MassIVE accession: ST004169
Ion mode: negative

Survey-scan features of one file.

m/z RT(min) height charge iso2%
453.357 1.62 8.6e5 - -
483.331 1.62 7.9e5 - -
390.238 1.65 1.8e6 - -
457.279 1.65 1.7e6 - -
409.294 1.65 1.6e6 - -
441.320 1.65 1.5e6 - -
455.263 1.65 1.5e6 - -
293.211 1.65 1.5e6 - -
439.304 1.65 1.4e6 - -
244.100 1.65 1.4e6 - -
469.279 1.65 1.4e6 - -
441.284 1.65 1.3e6 - -
933.529 1.65 1.3e6 - -
425.253 1.65 1.2e6 - -
365.231 1.65 1.2e6 - -
443.299 1.65 1.2e6 - -
497.346 1.65 1.2e6 - -
323.221 1.65 1.2e6 - -
782.494 1.65 1.2e6 - -
299.222 1.65 1.1e6 - -
275.200 1.65 1.1e6 - -
377.195 1.65 1.1e6 - -
423.273 1.65 1.1e6 - -
747.515 1.65 1.1e6 - -
363.180 1.65 1.1e6 - -
437.289 1.65 1.0e6 - -
455.300 1.65 1.0e6 - -
341.304 1.65 9.3e5 - -
395.278 1.65 8.8e5 - -
355.320 1.65 7.5e5 - -
409.258 1.65 7.4e5 - -
455.336 1.65 6.9e5 - -
223.169 1.68 1.8e6 - -
385.258 1.68 1.7e6 - -
439.268 1.68 1.6e6 - -
469.242 1.68 1.4e6 - -
427.341 1.68 1.4e6 - -
427.268 1.68 1.4e6 - -
455.227 1.68 1.4e6 - -
427.305 1.68 1.3e6 - -
339.252 1.68 1.3e6 - -
383.315 1.68 1.2e6 - -
485.273 1.68 1.1e6 - -
395.242 1.68 1.1e6 - -
371.279 1.68 1.0e6 - -
497.273 1.68 1.0e6 - -
409.221 1.68 1.0e6 - -
379.211 1.68 9.3e5 - -
125.002 1.68 9.2e5 - -
447.132 1.68 7.8e5 - -
274.111 1.71 1.7e6 - -
425.216 1.71 1.7e6 - -
429.247 1.71 1.6e6 - -
441.211 1.71 1.6e6 - -
329.231 1.71 1.5e6 - -
365.195 1.71 1.5e6 - -
439.232 1.71 1.5e6 - -
453.247 1.71 1.5e6 - -
367.211 1.71 1.4e6 - -
243.195 1.71 1.4e6 - -
417.248 1.71 1.4e6 - -
399.310 1.71 1.3e6 - -
309.206 1.71 1.2e6 - -
351.216 1.71 1.2e6 - -
441.247 1.71 1.2e6 - -
351.180 1.71 1.2e6 - -
471.258 1.71 1.2e6 - -
379.175 1.71 1.1e6 - -
375.216 1.71 1.0e6 - -
337.201 1.71 1.0e6 - -
393.190 1.71 9.6e5 - -
387.238 1.71 9.4e5 - -
643.286 1.73 1.4e6 - -
445.206 1.73 1.3e6 - -
431.227 1.73 1.3e6 - -
544.265 1.73 1.2e6 - -
395.169 1.73 1.2e6 - -
445.242 1.73 1.2e6 - -
457.206 1.73 1.2e6 - -
417.175 1.73 1.1e6 - -
425.180 1.73 1.1e6 - -
459.222 1.73 1.0e6 - -
471.221 1.73 1.0e6 - -
351.143 1.73 9.1e5 - -
381.154 1.73 8.6e5 - -
487.252 1.73 8.5e5 - -
399.164 1.76 1.7e6 - -
307.117 1.76 1.3e6 - -
608.354 1.76 1.1e6 - -
367.138 1.76 1.0e6 - -
371.133 1.76 9.9e5 - -
124.993 1.76 8.7e5 - -
443.190 1.76 8.6e5 - -
251.164 1.76 7.6e5 - -
169.122 1.79 1.8e6 - -
265.107 1.79 1.7e6 - -
373.221 1.79 1.6e6 - -
220.133 1.79 1.6e6 - -
594.338 1.79 1.6e6 - -
762.504 1.79 1.5e6 - -
375.201 1.79 1.4e6 - -
97.064 1.79 1.3e6 - -
385.149 1.79 1.3e6 - -
293.138 1.79 1.3e6 - -
195.138 1.79 1.1e6 - -
389.216 1.79 1.1e6 - -
417.211 1.79 1.1e6 - -
179.106 1.79 8.6e5 - -
429.175 1.79 8.3e5 - -
403.195 1.81 1.8e6 - -
341.123 1.81 1.8e6 - -
207.065 1.81 1.1e6 - -
181.122 1.81 1.1e6 - -
223.133 1.81 1.0e6 - -
661.273 1.81 7.9e5 - -
433.233 1.84 1.6e6 - -
555.338 1.84 1.5e6 - -
151.075 1.84 1.5e6 - -
327.107 1.84 1.5e6 - -
177.091 1.84 1.4e6 - -
264.069 1.84 1.2e6 - -
193.049 1.84 1.1e6 - -
207.101 1.84 1.0e6 - -
323.112 1.84 9.0e5 - -
373.149 1.87 1.6e6 - -
494.322 1.87 1.5e6 - -
263.128 1.87 1.4e6 - -
554.307 1.87 1.2e6 - -
487.304 1.87 1.1e6 - -
121.064 1.90 1.7e6 - -
201.148 1.90 1.1e6 - -
345.118 1.90 1.1e6 - -
277.107 1.90 1.0e6 - -
279.086 1.90 9.4e5 - -
357.118 1.90 8.1e5 - -
375.164 1.93 1.8e6 - -
137.059 1.93 1.6e6 - -
251.091 1.93 1.4e6 - -
253.070 1.93 1.2e6 - -
193.086 1.93 1.0e6 - -
139.038 1.93 9.9e5 - -
186.112 1.93 5.8e5 - -
167.106 1.95 1.8e6 - -
247.117 1.95 1.8e6 - -
361.149 1.95 1.7e6 - -
283.081 1.95 1.7e6 - -
111.044 1.95 1.6e6 - -
359.133 1.95 1.6e6 - -
301.092 1.95 1.5e6 - -
277.128 1.95 1.4e6 - -
195.065 1.95 1.4e6 - -
203.127 1.95 1.4e6 - -
141.054 1.95 1.4e6 - -
347.133 1.95 1.3e6 - -
257.066 1.95 1.2e6 - -
289.164 1.95 1.2e6 - -
363.165 1.95 1.2e6 - -
305.159 1.95 1.1e6 - -
179.070 1.95 1.0e6 - -
73.028 1.95 9.6e5 - -
313.092 1.95 8.3e5 - -
151.038 1.95 7.1e5 - -
135.080 1.95 7.0e5 - -
173.080 1.98 1.7e6 - -
317.195 1.98 1.7e6 - -
111.080 1.98 1.3e6 - -
202.107 1.98 1.2e6 - -
941.451 1.98 1.2e6 - -
109.064 1.98 1.0e6 - -
379.211 1.98 9.0e5 - -
291.107 1.98 6.7e5 - -
269.066 1.98 6.4e5 - -
233.102 2.01 1.6e6 - -
244.064 2.01 1.6e6 - -
310.030 2.01 1.2e6 - -
209.009 2.07 7.6e5 - -
190.053 2.07 5.0e5 - -
164.070 2.07 4.3e5 - -
277.216 2.07 3.9e5 - -
262.100 2.07 2.7e5 - -
156.065 2.10 4.9e5 - -
204.094 2.10 3.8e5 - -
125.004 2.10 3.1e5 - -
840.535 2.13 6.3e5 - -
161.117 2.13 6.3e5 - -
176.993 2.13 6.0e5 - -
197.967 2.13 5.7e5 - -
114.008 2.13 4.0e5 - -
174.021 2.16 1.3e6 - -
250.047 2.16 1.1e6 - -
125.002 2.16 6.6e5 - -
202.017 2.16 3.2e5 - -
299.258 2.16 3.0e5 - -
367.051 2.19 1.2e6 - -
206.009 2.19 8.1e5 - -
247.523 2.19 7.4e5 - -
233.091 2.19 3.0e5 - -
178.036 2.19 2.6e5 - -
101.023 2.22 1.2e6 - -
816.536 2.22 9.6e5 1 -
170.052 2.22 4.7e5 - -
172.990 2.22 4.0e5 - -
169.097 2.22 3.1e5 - -
90.952 2.22 2.7e5 - -
160.025 2.25 7.9e5 - -
213.004 2.25 4.8e5 - -
137.023 2.25 3.2e5 - -
296.081 2.28 1.6e6 - -
894.582 2.28 5.1e5 - -
91.021 2.28 3.4e5 - -
287.185 2.28 2.3e5 - -
224.095 2.32 1.3e6 - -
278.069 2.32 9.5e5 - -
892.566 2.32 4.6e5 - -
294.037 2.32 4.1e5 - -
170.081 2.35 9.2e5 - -
225.015 2.35 5.2e5 - -
178.049 2.35 3.7e5 - -
193.049 2.35 3.6e5 - -
417.117 2.35 3.3e5 - -
247.010 2.35 3.1e5 - -
128.011 2.35 3.1e5 - -
269.248 2.35 2.8e5 - -
168.004 2.35 2.6e5 - -
249.015 2.35 2.4e5 - -
236.058 2.37 1.1e6 - -
139.005 2.37 6.2e5 - -
208.015 2.37 3.9e5 - -
233.020 2.37 3.0e5 - -
227.020 2.37 2.6e5 - -
297.169 2.37 2.5e5 - -
331.021 2.37 2.2e5 - -
188.020 2.40 1.4e6 - -
248.972 2.40 9.2e5 - -
183.012 2.40 8.7e5 - -
188.063 2.40 5.3e5 - -
140.070 2.40 2.3e5 - -
185.153 2.40 2.2e5 - -
247.081 2.43 1.5e6 - -
187.024 2.43 5.8e5 - -
207.041 2.43 4.1e5 - -
234.043 2.43 4.0e5 - -
153.018 2.43 3.7e5 - -
184.014 2.43 2.9e5 - -
150.054 2.43 2.7e5 - -
179.009 2.43 2.2e5 - -
277.092 2.43 1.9e5 - -
213.023 2.46 1.1e6 - -
847.585 2.46 3.7e5 - -
133.003 2.46 3.5e5 - -
173.514 2.46 3.0e5 - -
100.985 2.46 2.4e5 - -
161.080 2.49 9.9e5 - -
169.990 2.49 7.3e5 - -
232.036 2.49 6.6e5 - -
792.536 2.49 3.3e5 - -
156.030 2.49 3.3e5 - -
90.952 2.49 3.1e5 - -
129.059 2.49 3.1e5 - -
99.007 2.49 2.5e5 - -
279.026 2.49 2.1e5 - -
868.562 2.52 1.1e6 1 -
106.003 2.52 9.3e5 - -
125.023 2.52 5.0e5 - -
211.027 2.52 4.5e5 - -
111.007 2.52 2.9e5 - -
209.044 2.52 2.7e5 - -
155.008 2.52 2.3e5 - -
142.003 2.52 2.3e5 - -
90.008 2.52 1.6e5 - -
133.085 2.59 6.3e5 - -
137.011 2.59 4.7e5 - -
151.013 2.59 4.2e5 - -
118.057 2.59 3.8e5 - -
181.049 2.59 3.5e5 - -
125.034 2.59 2.5e5 - -
844.564 2.62 1.2e6 1 -
320.042 2.62 9.5e5 - -
93.008 2.62 7.6e5 - -
186.076 2.62 3.5e5 - -
126.054 2.62 2.8e5 - -
266.021 2.62 2.1e5 - -
339.037 2.62 1.9e5 - -
671.463 2.65 6.0e5 1 -
226.036 2.65 5.1e5 - -
697.476 2.65 3.0e5 - -
90.951 2.65 2.8e5 - -
202.035 2.65 2.1e5 - -
248.078 2.68 6.0e5 - -
151.050 2.68 3.9e5 - -
170.959 2.68 3.5e5 - -
150.021 2.68 2.3e5 - -
193.014 2.72 3.4e5 - -
895.585 2.72 2.7e5 - -
160.998 2.72 2.3e5 - -
225.004 2.72 2.3e5 - -
269.042 2.72 1.9e5 - -
205.070 2.74 5.6e5 - -
165.006 2.74 4.1e5 - -
822.571 2.74 2.1e5 - -
218.029 2.77 6.3e5 - -
155.033 2.77 5.9e5 - -
237.123 2.77 4.0e5 - -
129.049 2.77 3.7e5 - -
154.086 2.77 3.5e5 - -
90.952 2.77 2.7e5 - -
180.003 2.77 2.4e5 - -
337.037 2.77 2.2e5 - -
113.034 2.77 2.1e5 - -
255.159 2.77 2.1e5 - -
309.027 2.77 2.0e5 - -
152.034 2.77 1.7e5 - -
147.065 2.80 7.1e5 - -
191.018 2.80 2.7e5 - -
125.004 2.80 2.6e5 - -
214.061 2.80 2.4e5 - -
124.039 2.84 2.9e5 - -
267.123 2.84 1.9e5 - -
283.048 2.84 1.7e5 - -
297.169 2.84 1.4e5 - -
125.002 2.87 5.8e5 - -
220.027 2.87 2.4e5 - -
198.041 2.87 2.2e5 - -
159.028 2.90 1.4e6 - -
500.205 2.90 1.2e6 1 -
254.697 2.90 8.9e5 - -
114.018 2.90 7.8e5 - -
296.616 2.90 5.8e5 - -
219.014 2.90 5.2e5 - -
201.988 2.90 4.9e5 - -
232.027 2.90 4.5e5 - -
235.036 2.90 3.5e5 - -
128.042 2.90 2.9e5 - -
132.055 2.90 2.9e5 - -
176.037 2.90 2.6e5 - -
79.955 2.90 2.2e5 - -
122.023 2.90 2.1e5 - -
182.963 2.90 2.1e5 - -
471.190 2.90 2.0e5 - -
315.180 2.90 1.8e5 - -
275.076 2.90 1.7e5 - -
124.990 2.93 1.4e6 - -
201.039 2.93 8.2e5 - -
194.048 2.93 8.1e5 - -
432.179 2.93 5.0e5 - -
99.007 2.93 3.4e5 - -
110.006 2.93 3.3e5 - -
244.162 2.93 3.3e5 - -
252.034 2.93 2.9e5 - -
163.013 2.93 2.8e5 - -
138.054 2.93 2.6e5 - -
219.050 2.93 2.5e5 - -
100.985 2.93 2.5e5 - -
200.020 2.93 2.4e5 - -
329.159 2.93 2.1e5 - -
93.033 2.93 1.9e5 - -
273.170 2.96 8.4e5 - -
137.034 2.96 4.7e5 - -
233.065 2.96 4.5e5 - -
207.999 2.96 4.2e5 - -
83.049 2.96 3.3e5 - -
301.092 2.96 2.2e5 - -
871.585 2.99 3.7e5 - -
133.049 2.99 3.4e5 - -
168.049 2.99 3.0e5 - -
204.058 2.99 2.4e5 - -
361.094 2.99 2.2e5 - -
85.028 3.03 1.4e6 - -
208.100 3.03 8.6e5 - -
149.987 3.03 4.2e5 - -
144.019 3.03 3.4e5 - -
168.065 3.03 2.6e5 - -
144.044 3.03 2.1e5 - -
229.118 3.03 2.0e5 - -
261.028 3.03 1.8e5 - -
359.133 3.03 1.7e5 - -
197.009 3.06 8.5e5 - -
249.097 3.06 5.0e5 - -
224.095 3.06 2.8e5 - -
125.034 3.06 2.1e5 - -
162.021 3.06 1.8e5 - -
187.107 3.06 1.7e5 - -
846.581 3.09 7.1e5 - -
349.041 3.09 4.2e5 - -
184.014 3.09 2.8e5 - -
80.964 3.09 2.7e5 - -
163.024 3.09 2.3e5 - -
119.033 3.09 2.1e5 - -
100.986 3.09 1.8e5 - -
328.021 3.09 1.8e5 - -
252.015 3.12 1.8e6 - -
150.000 3.12 7.7e5 - -
192.032 3.12 3.7e5 - -
208.035 3.12 2.5e5 - -
257.239 3.12 2.4e5 - -
277.030 3.12 2.3e5 - -
168.030 3.12 1.9e5 - -
122.042 3.12 1.8e5 - -
303.026 3.12 1.4e5 - -
228.069 3.15 1.4e6 - -
